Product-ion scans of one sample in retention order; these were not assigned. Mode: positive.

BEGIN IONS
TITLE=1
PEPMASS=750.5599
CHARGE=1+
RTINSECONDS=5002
184.073 100
185.077 23
400.997 16
186.078 7
398.994 7
387.290 7
399.997 6
END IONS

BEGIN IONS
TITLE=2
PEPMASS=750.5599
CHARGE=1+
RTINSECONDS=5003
732.526 100
690.486 87
184.039 61
731.721 55
707.334 43
692.043 40
733.489 28
562.413 27
692.936 26
708.109 24
185.184 22
613.076 20
361.273 20
364.379 18
END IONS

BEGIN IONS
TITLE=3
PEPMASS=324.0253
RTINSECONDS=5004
264.988 100
264.004 44
222.977 18
END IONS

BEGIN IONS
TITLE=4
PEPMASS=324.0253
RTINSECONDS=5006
263.971 100
264.966 44
306.238 32
305.193 15
307.222 7
281.232 7
267.154 6
259.210 4
282.099 4
288.116 4
END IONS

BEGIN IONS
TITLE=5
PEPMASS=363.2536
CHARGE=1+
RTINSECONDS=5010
247.005 100
345.161 75
302.919 69
99.058 27
304.987 22
346.138 16
148.997 15
265.153 15
327.230 13
303.918 8
307.093 7
195.154 7
319.219 6
177.033 6
END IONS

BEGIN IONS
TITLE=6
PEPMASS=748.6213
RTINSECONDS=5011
748.626 100
183.992 89
730.431 34
731.453 21
688.469 12
185.025 9
689.683 9
739.516 8
704.209 7
729.451 7
663.252 6
685.304 6
416.070 5
674.461 4
END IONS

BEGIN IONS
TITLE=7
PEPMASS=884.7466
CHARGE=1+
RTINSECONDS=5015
183.967 100
866.271 10
824.247 10
867.085 10
826.778 9
867.737 7
825.762 7
END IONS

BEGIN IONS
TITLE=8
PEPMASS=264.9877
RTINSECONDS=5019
222.977 100
223.978 49
264.987 46
224.979 15
221.993 7
END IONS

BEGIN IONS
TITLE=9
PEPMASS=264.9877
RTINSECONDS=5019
247.170 100
205.070 12
181.068 9
223.141 9
207.074 6
222.274 6
135.067 6
177.115 5
218.978 4
248.165 4
165.143 4
END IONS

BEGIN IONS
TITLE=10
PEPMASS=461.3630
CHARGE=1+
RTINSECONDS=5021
443.330 100
444.357 60
401.129 45
403.258 41
289.201 33
402.230 25
302.970 24
417.315 21
321.236 18
141.084 17
387.268 17
404.301 15
419.466 14
452.318 13
END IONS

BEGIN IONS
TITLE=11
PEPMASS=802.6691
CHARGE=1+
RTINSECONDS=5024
183.957 100
784.413 7
785.460 5
END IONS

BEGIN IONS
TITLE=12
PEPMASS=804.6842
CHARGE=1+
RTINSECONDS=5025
183.976 100
787.481 9
745.526 9
786.702 8
185.009 8
591.442 6
746.633 5
END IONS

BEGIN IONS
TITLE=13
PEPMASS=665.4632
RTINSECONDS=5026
497.272 100
496.269 72
553.334 60
552.330 25
441.210 18
440.206 17
495.266 11
609.400 8
665.469 7
311.295 6
439.201 5
548.864 4
END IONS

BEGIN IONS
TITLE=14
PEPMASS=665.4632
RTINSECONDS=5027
609.383 100
647.468 23
608.495 22
606.915 13
553.396 9
605.226 9
552.388 7
311.337 6
656.313 6
648.524 6
607.671 4
END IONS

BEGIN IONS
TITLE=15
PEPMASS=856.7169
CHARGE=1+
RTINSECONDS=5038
183.992 100
797.657 6
END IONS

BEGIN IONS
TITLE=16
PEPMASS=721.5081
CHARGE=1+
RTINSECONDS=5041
184.023 100
661.293 83
702.670 43
533.456 26
703.540 25
712.158 24
595.409 23
685.557 21
705.890 19
637.282 18
665.368 18
537.382 16
539.427 16
704.380 15
END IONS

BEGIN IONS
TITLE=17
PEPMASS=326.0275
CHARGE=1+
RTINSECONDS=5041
266.990 100
224.979 71
266.006 38
223.978 11
222.994 5
END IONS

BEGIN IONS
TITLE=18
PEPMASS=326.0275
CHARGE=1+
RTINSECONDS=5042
265.988 100
266.982 35
308.220 14
307.283 13
233.200 5
END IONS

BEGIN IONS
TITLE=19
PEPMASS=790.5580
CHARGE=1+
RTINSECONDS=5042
184.073 100
185.077 13
128.107 10
133.086 8
186.077 4
END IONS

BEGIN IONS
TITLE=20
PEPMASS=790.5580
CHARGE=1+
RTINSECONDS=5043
605.664 100
591.432 99
731.531 84
772.691 74
184.113 64
773.608 58
649.655 43
663.608 42
747.546 34
732.644 33
730.714 27
185.102 18
655.813 13
760.788 13
END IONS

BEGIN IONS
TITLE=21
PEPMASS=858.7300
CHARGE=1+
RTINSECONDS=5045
183.947 100
840.620 12
841.558 9
185.032 6
END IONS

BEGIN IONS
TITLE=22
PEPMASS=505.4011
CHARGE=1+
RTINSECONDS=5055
505.407 100
487.387 96
445.211 35
488.344 34
496.700 19
447.222 18
461.164 10
470.362 10
417.232 8
469.506 7
420.328 7
463.201 7
475.199 7
489.277 5
END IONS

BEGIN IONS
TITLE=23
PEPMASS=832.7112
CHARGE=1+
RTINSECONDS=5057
183.959 100
814.561 17
185.089 10
815.591 10
773.617 9
816.488 7
576.440 5
789.463 5
355.131 5
796.315 5
186.091 5
774.802 4
END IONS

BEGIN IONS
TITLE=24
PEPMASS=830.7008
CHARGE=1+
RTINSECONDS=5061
184.006 100
812.671 5
END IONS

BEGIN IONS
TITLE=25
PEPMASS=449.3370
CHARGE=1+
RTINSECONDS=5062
431.312 100
389.188 44
432.208 27
391.089 27
406.316 15
291.198 14
390.310 13
413.272 12
290.117 12
179.146 10
407.177 9
393.155 9
403.396 9
289.191 8
END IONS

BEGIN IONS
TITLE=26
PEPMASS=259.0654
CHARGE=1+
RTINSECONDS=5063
241.093 100
217.112 62
242.082 55
216.131 31
240.239 28
185.100 17
213.219 17
201.136 16
199.193 14
169.118 12
156.981 11
189.117 11
200.044 9
230.281 9
END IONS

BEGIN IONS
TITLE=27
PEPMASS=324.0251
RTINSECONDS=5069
264.064 100
264.940 56
305.207 32
306.222 28
280.212 8
235.234 7
278.266 6
266.014 6
282.069 6
268.090 5
292.896 5
291.952 5
225.280 4
END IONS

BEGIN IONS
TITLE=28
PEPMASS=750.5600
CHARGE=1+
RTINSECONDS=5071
184.073 100
185.077 23
400.996 14
186.077 7
387.289 6
399.997 6
398.994 6
END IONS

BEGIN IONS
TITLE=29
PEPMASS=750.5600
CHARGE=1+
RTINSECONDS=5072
732.778 100
184.113 59
691.894 38
707.676 38
740.983 38
185.090 37
741.766 37
731.867 29
733.578 25
693.691 20
390.343 18
663.851 17
664.884 16
651.589 15
END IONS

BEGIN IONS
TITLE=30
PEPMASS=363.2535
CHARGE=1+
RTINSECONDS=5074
247.066 100
345.219 95
302.948 85
305.061 33
149.058 32
307.088 28
346.205 26
265.165 21
321.179 13
303.983 12
319.210 12
195.154 11
317.233 11
277.938 10
END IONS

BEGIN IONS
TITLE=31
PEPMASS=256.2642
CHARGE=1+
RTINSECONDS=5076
238.152 100
239.131 65
196.139 42
198.183 34
214.093 17
221.179 11
210.133 9
192.043 8
182.129 8
124.077 7
197.067 6
181.112 6
220.211 5
128.162 5
END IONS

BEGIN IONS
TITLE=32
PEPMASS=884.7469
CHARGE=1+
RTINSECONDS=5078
183.991 100
867.265 22
825.577 7
868.193 7
699.398 7
866.359 6
827.025 6
824.489 5
840.833 4
616.430 4
END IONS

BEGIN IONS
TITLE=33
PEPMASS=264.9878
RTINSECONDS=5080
222.977 100
264.987 64
223.978 42
224.979 12
221.993 9
END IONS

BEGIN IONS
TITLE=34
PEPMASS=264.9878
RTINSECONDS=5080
247.080 100
181.142 17
206.949 13
237.231 10
205.202 10
219.205 9
123.130 8
218.143 8
206.132 6
229.220 5
163.139 4
191.204 4
221.162 4
193.127 4
END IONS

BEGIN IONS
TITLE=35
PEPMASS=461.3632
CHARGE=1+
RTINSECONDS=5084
443.299 100
444.312 72
403.238 53
401.132 44
303.106 37
289.122 28
141.140 26
402.162 25
459.236 21
405.368 17
307.156 15
373.368 15
377.076 14
419.303 14
END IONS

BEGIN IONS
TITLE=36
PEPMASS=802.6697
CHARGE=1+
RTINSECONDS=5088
183.999 100
784.598 17
785.569 5
743.445 4
END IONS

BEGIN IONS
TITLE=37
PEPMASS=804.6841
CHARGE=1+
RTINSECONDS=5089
184.008 100
786.624 12
787.749 10
744.400 6
720.287 4
END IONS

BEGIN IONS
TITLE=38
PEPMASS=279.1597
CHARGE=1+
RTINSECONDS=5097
261.177 100
167.004 59
151.131 45
233.149 40
262.203 23
251.113 23
243.234 22
219.000 18
197.083 15
222.084 14
162.041 12
195.236 10
153.191 10
175.137 7
END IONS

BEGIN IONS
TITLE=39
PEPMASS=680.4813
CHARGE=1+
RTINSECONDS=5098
662.311 100
663.467 87
624.517 28
548.761 19
622.231 18
538.189 15
595.398 15
619.599 13
584.367 13
505.463 12
651.620 11
636.407 11
297.285 11
639.482 10
END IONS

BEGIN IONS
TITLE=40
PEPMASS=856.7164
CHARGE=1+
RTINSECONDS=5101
183.964 100
838.493 8
797.706 8
839.426 6
END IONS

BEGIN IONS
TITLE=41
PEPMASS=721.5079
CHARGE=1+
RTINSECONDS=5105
183.980 100
702.771 46
703.737 41
661.131 39
595.428 19
636.009 14
677.203 14
594.478 14
665.458 13
533.391 13
679.403 13
423.395 12
623.589 12
637.140 10
END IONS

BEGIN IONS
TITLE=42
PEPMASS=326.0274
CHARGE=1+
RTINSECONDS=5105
266.989 100
224.979 71
266.006 38
223.978 11
222.994 5
END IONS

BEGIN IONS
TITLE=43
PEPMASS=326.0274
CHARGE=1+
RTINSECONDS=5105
265.913 100
267.029 35
308.171 10
307.227 7
309.114 5
END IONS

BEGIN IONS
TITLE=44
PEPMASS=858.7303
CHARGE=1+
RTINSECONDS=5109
184.004 100
841.513 8
840.487 6
185.022 5
END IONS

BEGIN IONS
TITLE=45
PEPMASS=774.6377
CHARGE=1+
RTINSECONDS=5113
184.000 100
731.572 18
756.724 9
757.501 6
714.574 4
END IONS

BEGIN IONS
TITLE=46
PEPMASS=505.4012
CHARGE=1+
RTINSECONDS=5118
487.482 100
496.849 40
488.375 30
445.118 23
447.284 18
445.934 11
461.224 11
379.344 10
469.475 8
489.093 6
417.235 6
412.173 5
221.141 5
459.371 5
END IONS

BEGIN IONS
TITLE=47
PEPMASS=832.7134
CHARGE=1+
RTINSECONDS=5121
183.956 100
814.669 18
772.460 11
815.453 8
773.633 8
185.074 6
354.928 5
186.113 4
END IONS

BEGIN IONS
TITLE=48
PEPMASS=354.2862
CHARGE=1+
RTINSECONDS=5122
336.215 100
337.257 48
175.088 46
103.131 41
294.230 31
318.199 16
322.374 14
311.067 10
266.205 10
267.050 9
326.129 9
256.317 7
163.036 7
321.188 6
END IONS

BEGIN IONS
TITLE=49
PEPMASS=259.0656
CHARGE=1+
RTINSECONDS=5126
241.158 100
259.062 90
216.933 37
242.151 34
231.220 27
133.058 21
199.066 17
227.078 16
240.251 12
203.254 11
213.027 10
191.058 9
156.900 8
90.084 8
END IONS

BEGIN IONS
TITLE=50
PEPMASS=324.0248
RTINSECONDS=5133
264.023 100
265.011 35
306.187 21
263.166 11
268.275 5
295.759 5
266.098 5
END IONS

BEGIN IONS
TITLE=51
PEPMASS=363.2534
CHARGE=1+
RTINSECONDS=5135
247.134 100
303.044 91
345.193 88
363.249 66
305.046 24
99.123 24
307.173 18
148.965 17
265.169 15
346.116 13
195.196 12
317.340 11
321.072 9
304.042 9
END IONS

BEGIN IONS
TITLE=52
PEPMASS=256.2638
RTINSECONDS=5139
238.194 100
239.087 74
214.049 56
196.035 36
198.140 28
220.059 19
221.239 13
213.065 13
197.180 12
212.176 11
228.070 10
199.107 9
181.056 8
211.047 8
END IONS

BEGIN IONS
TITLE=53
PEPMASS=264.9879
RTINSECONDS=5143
222.976 100
264.987 81
223.978 43
224.979 11
221.993 9
END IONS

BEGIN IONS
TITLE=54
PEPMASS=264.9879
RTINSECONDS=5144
247.139 100
246.193 12
153.123 12
205.068 12
206.988 12
229.214 10
237.233 9
204.248 9
223.085 9
150.978 8
181.016 8
175.197 8
123.118 7
219.213 7
END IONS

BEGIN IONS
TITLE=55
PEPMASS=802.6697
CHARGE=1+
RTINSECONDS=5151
183.977 100
784.606 12
546.467 4
END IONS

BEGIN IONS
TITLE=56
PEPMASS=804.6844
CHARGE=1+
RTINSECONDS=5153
183.979 100
786.700 24
787.629 14
591.433 10
663.500 8
761.572 7
744.543 5
548.400 5
742.468 5
746.626 5
760.599 4
184.928 4
END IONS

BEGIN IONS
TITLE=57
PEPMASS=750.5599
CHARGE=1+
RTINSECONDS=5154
184.073 100
185.077 17
400.995 14
398.995 10
387.290 7
186.078 7
399.996 7
END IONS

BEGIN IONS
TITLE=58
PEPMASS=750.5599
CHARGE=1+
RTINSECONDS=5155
732.461 100
184.060 66
733.484 56
691.734 43
690.384 35
731.685 30
741.501 27
707.487 25
665.479 25
364.384 24
643.844 24
387.412 23
718.642 23
715.381 21
END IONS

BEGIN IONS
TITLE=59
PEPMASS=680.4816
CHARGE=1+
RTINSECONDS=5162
662.276 100
663.414 91
624.386 46
594.978 20
636.300 18
608.609 17
671.347 17
455.275 15
624.996 14
638.886 14
644.558 13
607.648 12
550.595 12
623.472 11
END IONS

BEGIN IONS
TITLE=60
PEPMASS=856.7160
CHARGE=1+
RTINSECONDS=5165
183.984 100
838.944 7
797.673 5
END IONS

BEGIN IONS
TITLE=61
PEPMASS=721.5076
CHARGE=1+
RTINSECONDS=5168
184.060 100
661.544 70
703.258 70
704.177 56
685.447 30
595.403 23
658.130 23
712.089 22
677.567 20
686.365 19
689.366 19
675.644 18
433.447 16
478.383 16
END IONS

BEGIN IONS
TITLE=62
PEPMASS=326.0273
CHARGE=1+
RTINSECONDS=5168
266.990 100
224.979 71
266.006 37
223.978 11
222.994 6
END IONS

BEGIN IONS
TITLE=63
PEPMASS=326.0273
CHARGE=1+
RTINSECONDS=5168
265.959 100
266.945 30
308.204 15
307.154 6
264.904 4
END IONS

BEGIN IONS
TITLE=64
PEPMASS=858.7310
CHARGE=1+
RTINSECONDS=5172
184.012 100
185.080 5
840.781 5
841.656 4
END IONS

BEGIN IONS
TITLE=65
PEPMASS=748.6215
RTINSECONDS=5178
183.969 100
730.688 19
729.810 14
688.429 13
663.483 13
704.502 9
731.669 7
364.407 7
566.501 6
687.673 6
685.533 6
690.180 6
705.744 6
185.104 6
END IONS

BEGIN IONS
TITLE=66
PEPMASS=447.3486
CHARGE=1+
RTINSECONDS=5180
289.073 100
141.114 50
307.218 28
85.096 9
429.306 9
99.120 8
148.933 6
387.058 5
END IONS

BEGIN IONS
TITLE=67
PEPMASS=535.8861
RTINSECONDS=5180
476.871 100
299.061 88
281.051 71
415.037 56
417.857 55
149.045 48
320.920 17
358.844 14
302.909 13
223.063 12
359.030 12
344.975 12
341.016 12
433.852 12
END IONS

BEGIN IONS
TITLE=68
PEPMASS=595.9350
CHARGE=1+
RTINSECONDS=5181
578.352 100
535.725 62
577.377 54
579.423 32
537.523 31
536.345 28
511.421 18
538.503 17
551.807 13
586.992 11
559.413 9
359.038 9
561.469 8
513.109 8
END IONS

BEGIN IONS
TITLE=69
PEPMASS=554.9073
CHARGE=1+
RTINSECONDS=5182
538.059 100
537.361 75
495.156 34
536.397 30
546.721 25
496.450 22
494.423 14
497.221 13
470.177 11
511.127 10
449.248 6
469.309 6
425.373 5
354.373 5
END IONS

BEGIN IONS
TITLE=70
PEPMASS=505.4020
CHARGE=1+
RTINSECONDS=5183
487.362 100
488.283 46
496.815 36
445.238 32
447.252 18
446.474 13
417.281 12
470.274 12
469.307 11
463.325 8
420.814 7
461.332 7
429.279 7
419.982 7
END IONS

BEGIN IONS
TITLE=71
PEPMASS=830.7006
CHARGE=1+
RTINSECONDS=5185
183.982 100
812.667 5
END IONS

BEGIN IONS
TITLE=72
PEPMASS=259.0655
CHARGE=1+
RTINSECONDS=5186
240.936 100
217.108 73
199.144 41
242.198 32
231.186 26
175.137 21
213.215 20
203.197 17
156.879 15
187.129 11
149.138 10
163.194 9
177.213 8
159.193 8
END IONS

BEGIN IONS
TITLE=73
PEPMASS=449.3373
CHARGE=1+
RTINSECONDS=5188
431.292 100
389.183 61
432.318 35
391.301 25
407.136 22
141.120 18
440.113 13
413.354 13
289.210 13
406.225 10
290.220 10
291.208 10
403.223 8
364.060 8
END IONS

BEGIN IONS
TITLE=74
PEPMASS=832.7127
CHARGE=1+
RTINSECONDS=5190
183.984 100
185.047 10
185.981 8
814.353 8
745.515 7
815.559 6
773.571 6
END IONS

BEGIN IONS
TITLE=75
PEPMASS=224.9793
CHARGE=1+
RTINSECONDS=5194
182.180 100
207.162 88
137.040 43
161.086 25
164.181 22
208.175 20
END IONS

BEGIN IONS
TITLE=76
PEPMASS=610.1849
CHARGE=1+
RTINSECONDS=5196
355.070 100
285.009 33
221.084 31
283.263 25
149.045 20
299.061 20
281.051 16
239.095 13
400.984 13
415.036 9
418.996 6
266.999 5
344.976 4
END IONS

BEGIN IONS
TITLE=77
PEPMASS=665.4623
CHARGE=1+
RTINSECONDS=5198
497.272 100
553.334 79
496.270 77
552.331 25
609.397 18
441.211 15
440.206 15
495.269 15
311.292 7
133.086 7
439.200 5
309.281 5
207.965 5
608.391 5
END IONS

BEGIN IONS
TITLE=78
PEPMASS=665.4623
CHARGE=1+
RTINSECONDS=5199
609.420 100
608.583 27
647.376 16
553.269 16
648.398 11
606.863 9
605.296 9
552.453 6
309.254 5
END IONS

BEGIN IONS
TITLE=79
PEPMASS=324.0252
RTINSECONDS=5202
264.034 100
264.911 46
305.295 28
306.177 28
307.076 12
263.271 11
239.261 7
288.357 7
262.198 7
236.957 6
268.209 5
250.116 4
END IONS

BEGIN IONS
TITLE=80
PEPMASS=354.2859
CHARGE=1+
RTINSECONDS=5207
103.074 100
336.279 80
337.303 56
175.076 55
294.253 55
267.056 27
296.318 24
318.336 22
210.173 18
312.129 17
269.034 17
308.130 16
288.201 13
325.686 13
END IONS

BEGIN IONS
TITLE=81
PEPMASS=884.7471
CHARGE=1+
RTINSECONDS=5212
183.968 100
867.594 20
866.685 16
824.684 10
826.864 7
825.777 7
616.610 5
797.538 4
601.599 4
628.138 4
END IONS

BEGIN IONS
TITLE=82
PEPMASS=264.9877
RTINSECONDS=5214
222.977 100
264.987 78
223.978 41
224.979 11
221.993 8
247.972 4
END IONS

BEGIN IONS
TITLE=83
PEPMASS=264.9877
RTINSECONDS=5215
247.281 100
177.134 24
209.055 20
229.060 18
205.121 17
222.167 14
151.117 13
219.141 13
205.945 11
223.118 11
233.032 11
187.232 10
135.117 8
149.192 8
END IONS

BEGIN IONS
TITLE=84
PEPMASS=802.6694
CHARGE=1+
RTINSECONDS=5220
184.094 100
784.658 17
785.480 9
END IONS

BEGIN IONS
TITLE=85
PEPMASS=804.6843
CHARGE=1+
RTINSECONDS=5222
183.995 100
786.468 39
787.508 15
591.447 13
745.491 7
795.806 6
744.438 5
547.374 5
519.349 5
773.071 4
327.120 4
503.528 4
END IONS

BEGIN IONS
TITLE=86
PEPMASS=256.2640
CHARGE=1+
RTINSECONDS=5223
238.122 100
239.124 80
196.152 68
198.145 33
214.172 22
197.090 19
213.168 17
210.057 15
200.154 12
166.129 11
224.134 11
183.145 9
149.074 9
221.261 8
END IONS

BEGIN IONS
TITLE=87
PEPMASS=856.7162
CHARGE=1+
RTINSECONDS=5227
183.945 100
797.685 7
838.754 5
769.486 5
END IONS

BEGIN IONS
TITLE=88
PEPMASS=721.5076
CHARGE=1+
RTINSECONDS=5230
184.013 100
703.188 81
661.390 43
704.182 32
685.450 15
691.460 14
678.538 13
511.466 13
595.341 12
604.794 12
705.417 12
663.086 11
295.120 11
633.526 11
END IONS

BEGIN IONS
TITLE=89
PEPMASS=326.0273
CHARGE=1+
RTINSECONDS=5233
265.973 100
267.018 36
308.256 10
265.042 6
307.310 6
233.106 5
309.137 5
END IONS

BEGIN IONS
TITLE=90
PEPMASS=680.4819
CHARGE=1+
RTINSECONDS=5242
663.532 100
662.351 69
620.362 51
624.439 44
595.186 21
635.405 19
644.277 15
552.898 13
568.590 12
636.238 12
530.143 12
639.559 11
622.628 11
551.025 10
END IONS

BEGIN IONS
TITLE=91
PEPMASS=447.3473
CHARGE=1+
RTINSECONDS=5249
289.080 100
141.057 66
307.179 31
429.265 14
85.101 12
99.120 11
149.020 5
END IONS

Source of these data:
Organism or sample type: Homo sapiens
Instrument: LTQ Orbitrap Velos
Study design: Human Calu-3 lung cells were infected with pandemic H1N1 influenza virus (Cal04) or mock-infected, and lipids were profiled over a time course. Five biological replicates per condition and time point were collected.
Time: 0 h
Strain: Calu-3
Extract: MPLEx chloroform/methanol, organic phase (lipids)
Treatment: mock infection
Material: cultured lung cells, lipid extract
Method: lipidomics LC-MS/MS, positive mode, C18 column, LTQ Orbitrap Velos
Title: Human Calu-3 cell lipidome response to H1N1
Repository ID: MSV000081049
